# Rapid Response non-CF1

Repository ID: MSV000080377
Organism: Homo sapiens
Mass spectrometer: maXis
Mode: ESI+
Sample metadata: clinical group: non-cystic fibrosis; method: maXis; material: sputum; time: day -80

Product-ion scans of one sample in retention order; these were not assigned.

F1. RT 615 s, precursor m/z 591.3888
85.1019, 13 | 93.0705, 15 | 119.0808, 16 | 127.1102, 15 | 141.0926, 13 | 142.9368, 100 | 147.0454, 13 | 149.0566, 15 | 155.1029, 15 | 193.0476, 13 | 194.0570, 14 | 195.0669, 15 | 211.0570, 19 | 214.1204, 14 | 227.2183, 13 | 230.2548, 14 | 241.1895, 14 | 292.1958, 16 | 310.3130, 15 | 342.7853, 15 | 390.2281, 14 | 475.2875, 14 | 481.2859, 20 | 511.2861, 13 | 511.3148, 15 | 587.5579, 15 | 588.5530, 20 | 591.3877, 42

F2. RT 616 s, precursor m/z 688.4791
97.0268, 7 | 103.1222, 7 | 113.0228, 7 | 187.0789, 13 | 205.0870, 13 | 207.9976, 7 | 223.0948, 11 | 233.0804, 23 | 234.0838, 8 | 234.1661, 7 | 251.0913, 60 | 252.0911, 14 | 269.1033, 67 | 308.1488, 17 | 309.1449, 11 | 325.1651, 27 | 326.1638, 13 | 345.2180, 7 | 519.2948, 10 | 563.4047, 7 | 576.3484, 10 | 577.3624, 13 | 628.4529, 12 | 629.4611, 12 | 631.4155, 26 | 685.4583, 9 | 686.4695, 18 | 688.4799, 100

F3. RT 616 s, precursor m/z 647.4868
90.9746, 11 | 109.0990, 13 | 137.1276, 14 | 142.9395, 20 | 149.1328, 13 | 164.9164, 22 | 213.0276, 11 | 215.9243, 12 | 238.1117, 14 | 259.2068, 12 | 264.8406, 11 | 269.1835, 13 | 281.1628, 12 | 294.1694, 11 | 326.1895, 12 | 333.2037, 20 | 334.9502, 16 | 335.2117, 12 | 335.2595, 17 | 336.2310, 11 | 337.2315, 19 | 355.2886, 13 | 392.1933, 11 | 403.2616, 12 | 406.2931, 12 | 593.6099, 11 | 645.4653, 21 | 647.4847, 100

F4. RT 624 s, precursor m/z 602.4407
124.0802, 8 | 133.0624, 12 | 135.0791, 10 | 151.0706, 15 | 161.0608, 9 | 179.0720, 21 | 181.0831, 9 | 189.0508, 16 | 197.0774, 12 | 207.0633, 32 | 208.0670, 15 | 209.0828, 8 | 225.0750, 100 | 226.0772, 13 | 269.0969, 14 | 270.1124, 8 | 281.1385, 11 | 299.1471, 9 | 338.2050, 8 | 360.1688, 8 | 377.1819, 10 | 433.2551, 9 | 488.3110, 10 | 490.3089, 24 | 493.2751, 10 | 545.3772, 9 | 600.4230, 18 | 602.4420, 55

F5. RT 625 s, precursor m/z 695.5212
155.1844, 6 | 156.0449, 6 | 161.0584, 7 | 165.0563, 8 | 184.0764, 8 | 191.0747, 8 | 221.1108, 7 | 228.1313, 6 | 233.1714, 6 | 248.1384, 6 | 256.1314, 19 | 274.1435, 23 | 292.1512, 8 | 294.1558, 8 | 302.1380, 8 | 309.2784, 7 | 320.1508, 100 | 321.1521, 17 | 323.1950, 7 | 337.2608, 7 | 346.7970, 6 | 348.2126, 8 | 348.2385, 8 | 369.2150, 6 | 376.2138, 12 | 394.2213, 8 | 632.4504, 8 | 692.4549, 6

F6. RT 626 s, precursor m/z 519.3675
111.0723, 6 | 124.9943, 6 | 125.0632, 5 | 125.0877, 5 | 171.1805, 7 | 182.0503, 5 | 202.0746, 6 | 203.1810, 5 | 224.2078, 5 | 251.0405, 8 | 255.1422, 5 | 270.3136, 6 | 270.8139, 6 | 277.1047, 7 | 295.1169, 9 | 296.1285, 6 | 324.2971, 5 | 375.3292, 6 | 394.7490, 5 | 403.2862, 6 | 407.2402, 34 | 407.3008, 7 | 408.2465, 15 | 409.2525, 6 | 449.2382, 8 | 489.3928, 5 | 515.3168, 5 | 519.3678, 100

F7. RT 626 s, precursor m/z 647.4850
95.0827, 7 | 123.1146, 7 | 153.0893, 6 | 168.1149, 8 | 253.1805, 7 | 265.2002, 7 | 271.2000, 6 | 277.2243, 7 | 314.2771, 17 | 335.2188, 19 | 336.2256, 7 | 366.3754, 7 | 391.2479, 9 | 393.2063, 7 | 394.2555, 8 | 403.2104, 6 | 419.6729, 6 | 501.3116, 7 | 504.4276, 6 | 516.4501, 7 | 519.3654, 16 | 521.4631, 8 | 537.3854, 17 | 538.3859, 8 | 585.2086, 7 | 629.4729, 7 | 645.4769, 8 | 647.4875, 100

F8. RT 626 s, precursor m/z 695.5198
87.0439, 9 | 99.0770, 7 | 109.9626, 6 | 135.1170, 7 | 199.1242, 7 | 200.1492, 7 | 212.1353, 7 | 228.1392, 10 | 242.7324, 6 | 246.1503, 11 | 256.1330, 12 | 263.1228, 6 | 274.1474, 19 | 275.1413, 10 | 284.1296, 14 | 292.1642, 11 | 302.1385, 10 | 320.1493, 100 | 320.1944, 6 | 321.1558, 14 | 322.1522, 9 | 325.3217, 7 | 338.1624, 8 | 357.9282, 6 | 450.2857, 6 | 494.2863, 8 | 692.5046, 7 | 695.5099, 8

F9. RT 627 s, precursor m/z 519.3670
105.0664, 3 | 109.0597, 2 | 110.0647, 3 | 127.0339, 2 | 138.0652, 4 | 142.9355, 2 | 147.0405, 4 | 163.0780, 2 | 181.0500, 3 | 251.0278, 3 | 254.2443, 2 | 265.2745, 3 | 295.1157, 8 | 342.7776, 3 | 351.1755, 3 | 363.1723, 2 | 365.1813, 2 | 389.1447, 3 | 407.2408, 41 | 408.2386, 12 | 409.2497, 5 | 415.4846, 3 | 463.2977, 3 | 488.3816, 3 | 510.6027, 3 | 517.3507, 3 | 517.4522, 2 | 519.3666, 100

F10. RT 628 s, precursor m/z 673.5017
119.0820, 27 | 135.1146, 11 | 147.1200, 11 | 173.0816, 13 | 181.1233, 11 | 200.1097, 11 | 200.8556, 13 | 201.1205, 10 | 216.1845, 13 | 233.1504, 13 | 235.1184, 16 | 239.2421, 14 | 299.1720, 11 | 339.3195, 11 | 353.2647, 16 | 377.2802, 13 | 385.2869, 11 | 399.2164, 11 | 475.3737, 11 | 483.4213, 10 | 487.3936, 15 | 505.4680, 11 | 513.3644, 12 | 515.3842, 14 | 520.5417, 12 | 555.8388, 11 | 671.4911, 18 | 673.4973, 100

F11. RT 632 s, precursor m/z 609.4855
105.0675, 9 | 133.0914, 9 | 135.0825, 9 | 136.0848, 10 | 136.1149, 10 | 147.1156, 28 | 154.0674, 10 | 174.1287, 21 | 174.1584, 11 | 175.1042, 12 | 177.1294, 19 | 182.8856, 10 | 202.1252, 27 | 204.1382, 85 | 221.1379, 10 | 234.1870, 10 | 239.0580, 10 | 248.1265, 16 | 250.1421, 13 | 276.1223, 100 | 277.1257, 11 | 277.2112, 10 | 282.3158, 14 | 294.1362, 17 | 309.3343, 9 | 350.1962, 14 | 521.5817, 11 | 607.4262, 12

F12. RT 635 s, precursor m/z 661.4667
109.1011, 8 | 111.0784, 15 | 149.0964, 8 | 155.1059, 13 | 162.0513, 6 | 173.1180, 6 | 175.1379, 7 | 225.1192, 7 | 269.2454, 7 | 271.2257, 7 | 349.2741, 6 | 368.0126, 7 | 383.3194, 6 | 403.2136, 7 | 403.2415, 8 | 405.2248, 20 | 406.2232, 10 | 467.1869, 7 | 467.3693, 20 | 468.3774, 7 | 489.3524, 26 | 490.1574, 7 | 490.3589, 19 | 496.2718, 7 | 625.5131, 7 | 658.5931, 6 | 659.5101, 7 | 661.4654, 100

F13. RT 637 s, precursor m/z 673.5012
81.0665, 5 | 99.0767, 6 | 104.0508, 6 | 119.0834, 36 | 120.0880, 11 | 135.0035, 6 | 191.1020, 6 | 210.0668, 6 | 237.1462, 6 | 238.9373, 6 | 240.0602, 7 | 311.2950, 6 | 314.2763, 6 | 335.2180, 18 | 336.2937, 7 | 337.2713, 9 | 338.2760, 7 | 339.2862, 11 | 342.3244, 7 | 375.2574, 6 | 501.3637, 7 | 505.0560, 7 | 617.4971, 6 | 627.7120, 6 | 634.9944, 6 | 655.6728, 7 | 671.4838, 11 | 673.5011, 100

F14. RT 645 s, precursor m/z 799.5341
99.0787, 14 | 115.0926, 14 | 124.9984, 13 | 135.1120, 14 | 146.9790, 15 | 175.1331, 15 | 184.0720, 82 | 185.0808, 13 | 195.0022, 82 | 201.1116, 18 | 229.1394, 13 | 265.2513, 15 | 335.2555, 16 | 336.2586, 15 | 339.2858, 14 | 366.1534, 15 | 519.3015, 13 | 522.5790, 16 | 540.4794, 16 | 606.5591, 21 | 606.6697, 16 | 615.5051, 16 | 627.5202, 17 | 729.5039, 16 | 739.5680, 20 | 797.5280, 23 | 797.5781, 15 | 799.5336, 100

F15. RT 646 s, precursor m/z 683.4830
109.0970, 12 | 113.1348, 23 | 117.0897, 16 | 133.0842, 13 | 135.0198, 14 | 151.1546, 18 | 175.1485, 13 | 184.0673, 13 | 199.1238, 15 | 203.1326, 14 | 221.1167, 17 | 261.9404, 17 | 273.2003, 14 | 293.1680, 14 | 310.3142, 16 | 327.2532, 15 | 342.1815, 12 | 355.2813, 13 | 409.2625, 14 | 501.8052, 12 | 515.3614, 13 | 607.3984, 13 | 615.2397, 17 | 615.4945, 100 | 615.5986, 14 | 616.4991, 92 | 617.5095, 15 | 624.4897, 16

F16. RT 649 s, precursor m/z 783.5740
86.0912, 8 | 87.0400, 8 | 121.1000, 10 | 124.0868, 8 | 125.0030, 9 | 146.9820, 11 | 147.9892, 8 | 184.0723, 100 | 206.0555, 9 | 233.1744, 11 | 235.0602, 8 | 253.0762, 9 | 264.2392, 8 | 271.0817, 8 | 304.1503, 8 | 310.3140, 10 | 417.2446, 8 | 495.3231, 8 | 519.2811, 10 | 577.5217, 13 | 599.4978, 21 | 600.5050, 12 | 601.0284, 8 | 601.5077, 14 | 615.4974, 53 | 616.4968, 12 | 779.5198, 8 | 781.5107, 8

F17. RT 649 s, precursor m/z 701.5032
106.9482, 14 | 118.0999, 12 | 125.0008, 13 | 167.0544, 13 | 184.0726, 100 | 187.1274, 14 | 191.1791, 14 | 197.1454, 13 | 203.1239, 13 | 222.8671, 17 | 224.0200, 12 | 229.1396, 14 | 238.1853, 15 | 251.0811, 12 | 265.1609, 13 | 268.2450, 12 | 276.1025, 11 | 282.2876, 13 | 314.6925, 15 | 337.2935, 12 | 355.0114, 12 | 407.0508, 12 | 457.2889, 12 | 459.3153, 12 | 475.2822, 13 | 589.3940, 15 | 615.5008, 12 | 701.5133, 68

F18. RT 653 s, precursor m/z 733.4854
109.9458, 4 | 177.1113, 6 | 184.0718, 100 | 185.0746, 8 | 186.0807, 4 | 215.1685, 4 | 222.1407, 4 | 243.9415, 4 | 253.0645, 7 | 280.1029, 5 | 283.2668, 8 | 339.2873, 4 | 360.2897, 4 | 369.2227, 5 | 392.2905, 9 | 431.2308, 4 | 455.2086, 5 | 491.3203, 5 | 591.5294, 5 | 615.4994, 18 | 616.5003, 13 | 617.4004, 5 | 617.4871, 4 | 618.3896, 5 | 629.4273, 4 | 674.4603, 6 | 730.5177, 6 | 733.4878, 26

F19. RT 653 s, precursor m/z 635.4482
81.0828, 11 | 87.0446, 13 | 97.0959, 10 | 101.0715, 10 | 107.0881, 9 | 118.0827, 10 | 121.1023, 10 | 135.0060, 11 | 161.1190, 12 | 169.0542, 11 | 245.2224, 10 | 277.1839, 11 | 281.2829, 11 | 313.2802, 11 | 335.1031, 9 | 337.2718, 16 | 338.1924, 9 | 339.2823, 12 | 340.2977, 11 | 411.2125, 11 | 447.2196, 12 | 453.2005, 11 | 523.3268, 17 | 524.3171, 17 | 590.9957, 10 | 601.5164, 32 | 633.4297, 34 | 635.4512, 100

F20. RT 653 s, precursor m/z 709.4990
59.0040, 15 | 113.0587, 13 | 129.0719, 14 | 164.0084, 12 | 184.0747, 37 | 198.8854, 13 | 217.1793, 13 | 277.2169, 14 | 278.1378, 13 | 324.1500, 20 | 396.2126, 13 | 406.3414, 14 | 423.3578, 15 | 453.3317, 13 | 483.2786, 14 | 494.4316, 12 | 507.1272, 14 | 563.6031, 15 | 590.5338, 15 | 627.2896, 15 | 641.5109, 100 | 642.5157, 40 | 643.5198, 45 | 706.4827, 22 | 706.6008, 13 | 707.1187, 13 | 707.5232, 22 | 707.5538, 14

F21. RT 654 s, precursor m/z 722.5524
111.1139, 8 | 154.0916, 6 | 155.1793, 6 | 164.0136, 8 | 184.0731, 14 | 185.0698, 7 | 201.1455, 6 | 215.1624, 6 | 233.1682, 7 | 266.2750, 7 | 267.0837, 6 | 285.0356, 8 | 301.2070, 6 | 316.1205, 6 | 451.3060, 6 | 471.2126, 6 | 516.7290, 6 | 524.2709, 7 | 542.5026, 7 | 565.5010, 8 | 601.5105, 6 | 666.4822, 8 | 667.4632, 7 | 686.6172, 6 | 707.6306, 6 | 719.5107, 6 | 719.5519, 6 | 722.5498, 100

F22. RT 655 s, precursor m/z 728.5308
135.0012, 10 | 177.0873, 13 | 179.1035, 8 | 184.0728, 9 | 205.0948, 9 | 207.0987, 14 | 208.0978, 8 | 217.0856, 13 | 235.0970, 29 | 243.0695, 8 | 269.1017, 11 | 279.0839, 100 | 280.0920, 9 | 297.0934, 51 | 298.0984, 12 | 336.1452, 12 | 347.2040, 9 | 353.1598, 47 | 354.1639, 19 | 392.3071, 12 | 409.2212, 19 | 427.2261, 9 | 550.4753, 9 | 585.5342, 8 | 615.4953, 20 | 616.4985, 14 | 698.9534, 8 | 728.5323, 12

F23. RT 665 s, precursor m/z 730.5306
102.0712, 10 | 124.9987, 10 | 174.0611, 10 | 184.0720, 100 | 185.0765, 17 | 189.0906, 10 | 206.0871, 10 | 221.1198, 9 | 225.1641, 9 | 239.0940, 17 | 243.0575, 11 | 249.1384, 10 | 251.1537, 10 | 263.2257, 9 | 279.0794, 30 | 283.1832, 9 | 294.1375, 11 | 297.0967, 22 | 312.9707, 9 | 339.2928, 14 | 353.1649, 23 | 354.1634, 9 | 391.2837, 30 | 392.2787, 11 | 419.2939, 10 | 422.3155, 9 | 728.5928, 9 | 730.5214, 16

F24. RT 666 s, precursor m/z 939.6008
90.0630, 14 | 95.0930, 10 | 216.9216, 17 | 234.1773, 9 | 239.2328, 10 | 251.2356, 13 | 264.2426, 10 | 271.9206, 12 | 291.2176, 9 | 313.2677, 12 | 337.2696, 18 | 362.9244, 10 | 481.3865, 9 | 574.3268, 12 | 575.5036, 14 | 576.5079, 25 | 577.4340, 12 | 580.1791, 9 | 594.5064, 10 | 606.4749, 12 | 660.3649, 13 | 745.5166, 9 | 771.5099, 12 | 774.4335, 10 | 792.4719, 10 | 879.5715, 9 | 937.5594, 10 | 939.6023, 100

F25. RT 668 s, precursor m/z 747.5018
115.0759, 14 | 123.1168, 14 | 125.0811, 16 | 164.0082, 17 | 178.1767, 15 | 184.0743, 80 | 189.0854, 14 | 205.0888, 15 | 217.1914, 14 | 233.0778, 21 | 251.0928, 65 | 252.0956, 14 | 269.0992, 28 | 270.1032, 16 | 295.1664, 14 | 298.1386, 14 | 336.2181, 16 | 385.2779, 25 | 531.2458, 14 | 575.3498, 17 | 687.4760, 17 | 709.3791, 22 | 711.3713, 18 | 743.5392, 26 | 744.5349, 46 | 744.6931, 16 | 745.5384, 40 | 747.5011, 100

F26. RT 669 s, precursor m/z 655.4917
107.0821, 13 | 109.1014, 12 | 133.0776, 14 | 165.0851, 18 | 165.1256, 16 | 186.1230, 13 | 190.0159, 13 | 193.1609, 13 | 197.0830, 15 | 216.9279, 12 | 225.0720, 13 | 225.0929, 13 | 244.2090, 14 | 249.2298, 12 | 252.2074, 13 | 266.2429, 14 | 271.1937, 13 | 281.2101, 13 | 294.2506, 21 | 319.2154, 12 | 335.2561, 13 | 339.2930, 12 | 355.2819, 14 | 359.1479, 13 | 465.3766, 12 | 483.3695, 13 | 653.4888, 14 | 655.4928, 100

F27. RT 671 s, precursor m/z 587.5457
95.0870, 14 | 123.1142, 9 | 127.1120, 9 | 157.1242, 8 | 170.0919, 10 | 185.0797, 10 | 192.0704, 11 | 199.1346, 9 | 219.1402, 15 | 254.9795, 9 | 292.2322, 9 | 309.1975, 10 | 309.3199, 13 | 311.2492, 8 | 317.1721, 10 | 319.2185, 9 | 327.2561, 8 | 345.2249, 9 | 365.1083, 9 | 422.7477, 9 | 429.3372, 10 | 457.3265, 8 | 502.2050, 10 | 527.6487, 9 | 545.3566, 10 | 584.7020, 8 | 585.4666, 10 | 587.5460, 100

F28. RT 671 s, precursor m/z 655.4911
81.0701, 10 | 95.0851, 13 | 121.0955, 12 | 146.0895, 14 | 149.1350, 10 | 156.1812, 13 | 191.1843, 11 | 197.0775, 13 | 217.1848, 11 | 243.2118, 10 | 248.9340, 10 | 286.9853, 12 | 288.9621, 11 | 312.2531, 10 | 320.2351, 12 | 337.2844, 10 | 352.2446, 12 | 373.2342, 13 | 385.2673, 10 | 439.4004, 11 | 477.3770, 10 | 507.4307, 10 | 599.5032, 20 | 603.1542, 10 | 604.0773, 12 | 652.4695, 11 | 653.4788, 15 | 655.4886, 100

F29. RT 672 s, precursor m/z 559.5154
82.9440, 15 | 111.0739, 11 | 133.0952, 7 | 135.0771, 10 | 139.0474, 9 | 163.9951, 11 | 176.0647, 9 | 178.1015, 9 | 218.9311, 14 | 245.0722, 10 | 250.1866, 10 | 258.1250, 10 | 265.2671, 8 | 283.2591, 9 | 295.1445, 13 | 308.2820, 9 | 322.8903, 7 | 323.1511, 7 | 341.0451, 8 | 342.2061, 8 | 356.1837, 10 | 369.2215, 8 | 371.1836, 9 | 444.7077, 8 | 476.2435, 10 | 544.5484, 8 | 557.3605, 7 | 559.5120, 100

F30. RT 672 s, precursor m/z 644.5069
123.0787, 11 | 151.0320, 11 | 152.0794, 10 | 153.0566, 13 | 163.0743, 11 | 165.0865, 12 | 167.0704, 18 | 170.0943, 11 | 177.0658, 10 | 181.0494, 43 | 181.0861, 12 | 182.0522, 9 | 193.0484, 11 | 209.0787, 15 | 211.0600, 24 | 213.0751, 100 | 214.0767, 11 | 253.0651, 23 | 254.0723, 10 | 306.1775, 17 | 309.1324, 14 | 327.2557, 12 | 402.3309, 10 | 463.2497, 10 | 476.2826, 10 | 535.3182, 26 | 588.5334, 10 | 641.5093, 17

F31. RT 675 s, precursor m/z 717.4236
101.0693, 7 | 107.9660, 8 | 125.0028, 6 | 127.0358, 6 | 131.0280, 6 | 151.1128, 11 | 175.0903, 6 | 184.0715, 13 | 228.1534, 8 | 228.7994, 7 | 243.0167, 6 | 249.1316, 8 | 402.2876, 6 | 404.3116, 7 | 420.2323, 6 | 421.2428, 7 | 441.2202, 13 | 473.0999, 7 | 490.3461, 6 | 497.2785, 100 | 498.2839, 37 | 499.2848, 8 | 499.3270, 6 | 573.9607, 6 | 605.5391, 6 | 647.4525, 8 | 715.5197, 6 | 717.4252, 36

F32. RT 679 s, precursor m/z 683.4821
87.0455, 14 | 117.0652, 14 | 147.0595, 12 | 149.0459, 18 | 151.0713, 12 | 153.0569, 13 | 167.0574, 12 | 179.0370, 11 | 221.0826, 21 | 239.0944, 23 | 272.9372, 13 | 299.0708, 14 | 302.9483, 12 | 341.0122, 23 | 355.0693, 43 | 359.0292, 35 | 359.2599, 14 | 408.2866, 12 | 411.3611, 14 | 429.0877, 27 | 439.2132, 11 | 449.4118, 13 | 495.2711, 11 | 502.4014, 11 | 509.4660, 12 | 607.3997, 14 | 615.4979, 100 | 616.4953, 43

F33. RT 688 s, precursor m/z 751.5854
149.1331, 8 | 168.0272, 8 | 184.0738, 17 | 251.0962, 12 | 253.0741, 23 | 256.1346, 16 | 271.0825, 13 | 284.1267, 10 | 292.1541, 17 | 302.1400, 17 | 320.1490, 100 | 321.1517, 42 | 338.1647, 15 | 339.1647, 10 | 362.3040, 8 | 402.2688, 7 | 443.2353, 7 | 450.2802, 10 | 615.4942, 12 | 616.4966, 7 | 688.5272, 13 | 696.5215, 8 | 709.3740, 15 | 710.3886, 13 | 711.3824, 16 | 748.4955, 10 | 748.5408, 16 | 749.5444, 18

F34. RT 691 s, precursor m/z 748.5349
99.0812, 19 | 141.1000, 14 | 178.1055, 17 | 184.0718, 76 | 206.0907, 14 | 206.9134, 17 | 207.1078, 15 | 226.9612, 15 | 228.1457, 15 | 251.0907, 28 | 284.1317, 15 | 302.1477, 19 | 310.1858, 14 | 320.1518, 100 | 321.1526, 33 | 338.1632, 30 | 369.1936, 14 | 455.8340, 15 | 456.3179, 15 | 515.7831, 15 | 615.4965, 16 | 682.4977, 15 | 701.5872, 14 | 709.3879, 24 | 711.3954, 16 | 745.5947, 16 | 746.5711, 22 | 748.5347, 65

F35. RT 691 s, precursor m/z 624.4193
99.0832, 16 | 109.0808, 22 | 135.0019, 16 | 151.1161, 23 | 161.0742, 28 | 252.2837, 18 | 254.2800, 16 | 279.2572, 25 | 299.3002, 15 | 301.1533, 16 | 311.2904, 15 | 313.2664, 19 | 339.2916, 26 | 346.7688, 17 | 353.2751, 19 | 368.2126, 16 | 383.1405, 15 | 439.2027, 24 | 492.5434, 21 | 493.5675, 24 | 495.2661, 83 | 496.2658, 18 | 506.3013, 17 | 551.3271, 100 | 553.3373, 25 | 558.5434, 19 | 591.5703, 16 | 607.3891, 21

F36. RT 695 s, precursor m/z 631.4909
121.0648, 11 | 134.9995, 14 | 170.0297, 11 | 266.8530, 11 | 268.7723, 11 | 291.1560, 11 | 293.2117, 12 | 300.1348, 13 | 313.2742, 28 | 320.1782, 13 | 321.2455, 11 | 324.9014, 11 | 337.2639, 15 | 339.2857, 16 | 342.7731, 13 | 371.0578, 11 | 373.1783, 14 | 400.0977, 11 | 423.0421, 13 | 464.7019, 12 | 489.3869, 12 | 495.2841, 16 | 559.4473, 12 | 575.4236, 14 | 576.5060, 11 | 592.4568, 14 | 629.3718, 26 | 631.4901, 100

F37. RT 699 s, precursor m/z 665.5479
95.0443, 14 | 121.0653, 15 | 140.1608, 11 | 163.0471, 11 | 174.1262, 38 | 177.1267, 10 | 191.0688, 12 | 202.1228, 31 | 203.1264, 10 | 204.1368, 50 | 220.9093, 18 | 230.1251, 11 | 248.1190, 9 | 251.1593, 10 | 266.1389, 13 | 276.1217, 100 | 277.1245, 18 | 277.2592, 12 | 296.1462, 10 | 297.1733, 10 | 308.2961, 12 | 312.3020, 11 | 423.2422, 11 | 464.3117, 11 | 497.3297, 11 | 592.3693, 10 | 663.3806, 9 | 663.4619, 21

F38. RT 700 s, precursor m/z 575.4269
83.0727, 8 | 109.1031, 8 | 137.1252, 9 | 161.1364, 10 | 178.1178, 11 | 181.0508, 12 | 183.0517, 12 | 189.1641, 14 | 216.0614, 9 | 227.1637, 10 | 284.2575, 8 | 295.3124, 8 | 307.1562, 12 | 333.1805, 11 | 335.1791, 9 | 351.1766, 16 | 380.9836, 9 | 457.8157, 12 | 462.9772, 8 | 463.3078, 57 | 464.2920, 9 | 465.3091, 14 | 517.9225, 9 | 527.3431, 10 | 535.5046, 8 | 570.9978, 8 | 573.3757, 15 | 575.4245, 100

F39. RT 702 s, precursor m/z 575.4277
85.1034, 4 | 101.0653, 3 | 111.0636, 3 | 132.9831, 4 | 155.0603, 3 | 162.1296, 3 | 164.9156, 4 | 169.1262, 4 | 181.0486, 4 | 183.0549, 3 | 221.0409, 3 | 221.0749, 3 | 294.2406, 3 | 311.3860, 2 | 333.1597, 5 | 336.9974, 4 | 351.1801, 8 | 352.1791, 3 | 411.1633, 3 | 451.4366, 3 | 463.3015, 30 | 463.3520, 3 | 463.4685, 3 | 464.3074, 10 | 513.4713, 3 | 514.1832, 4 | 533.2205, 3 | 575.4280, 100

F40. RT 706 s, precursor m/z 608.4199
82.9442, 9 | 87.0425, 19 | 88.0463, 12 | 109.0970, 10 | 135.1238, 11 | 172.1152, 10 | 180.1427, 11 | 210.0526, 9 | 225.8864, 9 | 270.9814, 9 | 279.2362, 12 | 282.3227, 11 | 283.2667, 8 | 293.2224, 12 | 299.2852, 10 | 308.3562, 9 | 310.3141, 11 | 313.2781, 12 | 339.2460, 10 | 368.9858, 9 | 417.2447, 10 | 417.9271, 10 | 520.5843, 13 | 549.4130, 12 | 551.2643, 9 | 585.1453, 9 | 606.4677, 9 | 608.4179, 100

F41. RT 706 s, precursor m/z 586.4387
107.9683, 9 | 119.0785, 7 | 158.9588, 7 | 191.1764, 8 | 217.1558, 8 | 265.1805, 9 | 283.2600, 8 | 306.1172, 7 | 315.1794, 9 | 317.0597, 7 | 325.1958, 7 | 362.1871, 29 | 363.1918, 9 | 380.3480, 8 | 392.7289, 8 | 397.7637, 8 | 418.2496, 42 | 419.2482, 10 | 452.3374, 8 | 474.1173, 8 | 474.3156, 100 | 475.3153, 38 | 475.3864, 7 | 487.8279, 7 | 530.3719, 46 | 531.3742, 30 | 532.3872, 7 | 586.4299, 9

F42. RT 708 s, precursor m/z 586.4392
80.9416, 8 | 113.1309, 8 | 133.0845, 8 | 172.9747, 14 | 175.1068, 8 | 216.1031, 8 | 226.0992, 8 | 254.0609, 11 | 265.1714, 8 | 289.2810, 9 | 303.1570, 8 | 309.3561, 8 | 362.1923, 15 | 363.1812, 8 | 363.2282, 8 | 418.2500, 65 | 419.2568, 12 | 419.2906, 8 | 420.2640, 9 | 474.3138, 100 | 475.2532, 8 | 475.3171, 51 | 476.3159, 10 | 530.3760, 29 | 531.3837, 13 | 547.0220, 8 | 561.5674, 10 | 568.2292, 8

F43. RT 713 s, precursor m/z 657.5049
61.0213, 6 | 95.0824, 16 | 101.0592, 10 | 107.0838, 8 | 134.1018, 8 | 136.1746, 6 | 138.0368, 8 | 179.1751, 8 | 184.8877, 8 | 226.9518, 12 | 283.2628, 7 | 311.3143, 7 | 320.2188, 8 | 335.2152, 9 | 337.2711, 9 | 339.2856, 12 | 340.3047, 8 | 351.0256, 7 | 361.2592, 8 | 392.9763, 7 | 465.3919, 9 | 515.3647, 6 | 521.5658, 7 | 560.5103, 9 | 591.4644, 6 | 640.3751, 6 | 655.5005, 10 | 657.5078, 100

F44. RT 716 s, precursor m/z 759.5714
104.1078, 21 | 128.1544, 18 | 145.9938, 22 | 146.9809, 19 | 164.0060, 20 | 175.0303, 24 | 184.0719, 100 | 192.0820, 22 | 228.1900, 18 | 239.0927, 34 | 253.0697, 37 | 281.0514, 23 | 285.2679, 18 | 295.0945, 20 | 338.8181, 23 | 355.0679, 36 | 357.0861, 23 | 457.2328, 24 | 479.3261, 22 | 530.5537, 21 | 573.4819, 20 | 632.4949, 22 | 637.4818, 21 | 670.9254, 20 | 719.0362, 18 | 757.0355, 20 | 757.5770, 82 | 759.5798, 38

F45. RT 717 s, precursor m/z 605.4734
95.0835, 12 | 152.1527, 9 | 155.1441, 11 | 183.1716, 9 | 186.9037, 9 | 207.0992, 11 | 217.1198, 9 | 225.2585, 13 | 253.9831, 9 | 282.3177, 28 | 323.3365, 11 | 352.2474, 8 | 383.3128, 35 | 384.3250, 15 | 405.2981, 14 | 406.2979, 30 | 411.3759, 9 | 433.2621, 10 | 439.3737, 30 | 461.3647, 16 | 479.9243, 10 | 490.4108, 9 | 546.4791, 9 | 590.9031, 10 | 603.4191, 12 | 603.5015, 8 | 603.5356, 12 | 605.4746, 100

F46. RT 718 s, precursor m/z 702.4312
97.0606, 12 | 184.0724, 34 | 223.0604, 13 | 228.1474, 11 | 271.0675, 12 | 279.1486, 11 | 283.0480, 10 | 299.0724, 10 | 300.0685, 12 | 302.2073, 10 | 355.0848, 18 | 391.9515, 11 | 430.0819, 10 | 465.3865, 10 | 478.8362, 10 | 484.8798, 10 | 487.3034, 10 | 497.2984, 13 | 631.4951, 14 | 632.5062, 12 | 633.4973, 11 | 634.5138, 12 | 637.4738, 23 | 645.3631, 100 | 646.3649, 57 | 646.5101, 11 | 646.6062, 10 | 648.3260, 10

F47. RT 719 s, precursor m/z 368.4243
93.0702, 12 | 107.0756, 12 | 121.0956, 15 | 131.0873, 13 | 134.9966, 10 | 186.1415, 15 | 189.0903, 9 | 190.0208, 11 | 190.1661, 16 | 190.1853, 7 | 201.1625, 14 | 202.8577, 10 | 214.0878, 12 | 255.1226, 14 | 255.1734, 15 | 268.1602, 11 | 268.2595, 9 | 286.1409, 9 | 287.1910, 9 | 294.1726, 7 | 299.1165, 6 | 301.1311, 12 | 322.1377, 14 | 324.3422, 10 | 326.3292, 7 | 344.0553, 9 | 354.7527, 12 | 368.4232, 100

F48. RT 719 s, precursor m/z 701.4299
134.0858, 9 | 158.9661, 9 | 166.0998, 10 | 181.0802, 9 | 184.0781, 10 | 191.1378, 9 | 193.1189, 9 | 228.1462, 16 | 229.1472, 10 | 264.2584, 11 | 299.0561, 9 | 342.3208, 11 | 357.0666, 9 | 384.3356, 10 | 404.9676, 11 | 411.3471, 10 | 496.2981, 13 | 568.3219, 16 | 625.3972, 12 | 631.5054, 10 | 633.5046, 15 | 637.4742, 12 | 645.3649, 100 | 645.4928, 9 | 645.6332, 10 | 646.3697, 33 | 647.3741, 14 | 699.5002, 10

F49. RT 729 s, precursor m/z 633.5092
89.0512, 15 | 90.9749, 8 | 123.1127, 11 | 127.1441, 11 | 162.0520, 8 | 168.0380, 12 | 185.8957, 9 | 226.9489, 15 | 237.1689, 11 | 283.2578, 8 | 316.0460, 10 | 321.2354, 8 | 328.8314, 10 | 362.9296, 9 | 370.8761, 9 | 410.2512, 8 | 449.3046, 9 | 452.2632, 10 | 453.3164, 8 | 465.2446, 11 | 501.4509, 13 | 578.0574, 11 | 585.5377, 11 | 595.5124, 10 | 631.4907, 31 | 631.5810, 9 | 631.6559, 13 | 633.5034, 100

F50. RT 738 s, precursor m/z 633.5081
83.0857, 11 | 87.0439, 9 | 95.0815, 9 | 109.0993, 12 | 138.9028, 9 | 186.1447, 9 | 206.8900, 10 | 223.1971, 14 | 233.0262, 9 | 254.9455, 10 | 297.9084, 11 | 306.2748, 12 | 314.2808, 14 | 321.2397, 26 | 322.2445, 10 | 323.9286, 10 | 333.0400, 10 | 339.2943, 18 | 355.2931, 9 | 378.2677, 10 | 380.3914, 12 | 439.1937, 10 | 467.2524, 11 | 577.5305, 11 | 591.0083, 10 | 631.4398, 10 | 631.4948, 11 | 633.5074, 100

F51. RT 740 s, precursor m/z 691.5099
117.0890, 14 | 132.9902, 16 | 158.9714, 13 | 189.1125, 14 | 216.9224, 23 | 232.9015, 13 | 241.0658, 13 | 330.2557, 16 | 345.2664, 12 | 355.1877, 14 | 413.0731, 16 | 465.3288, 14 | 467.2614, 12 | 478.3559, 13 | 495.2632, 13 | 578.3948, 12 | 579.1982, 15 | 579.3902, 32 | 633.4965, 17 | 635.5212, 21 | 654.5597, 14 | 686.1485, 18 | 688.5516, 12 | 688.6763, 15 | 689.4536, 16 | 689.4915, 36 | 689.5739, 17 | 691.5128, 100
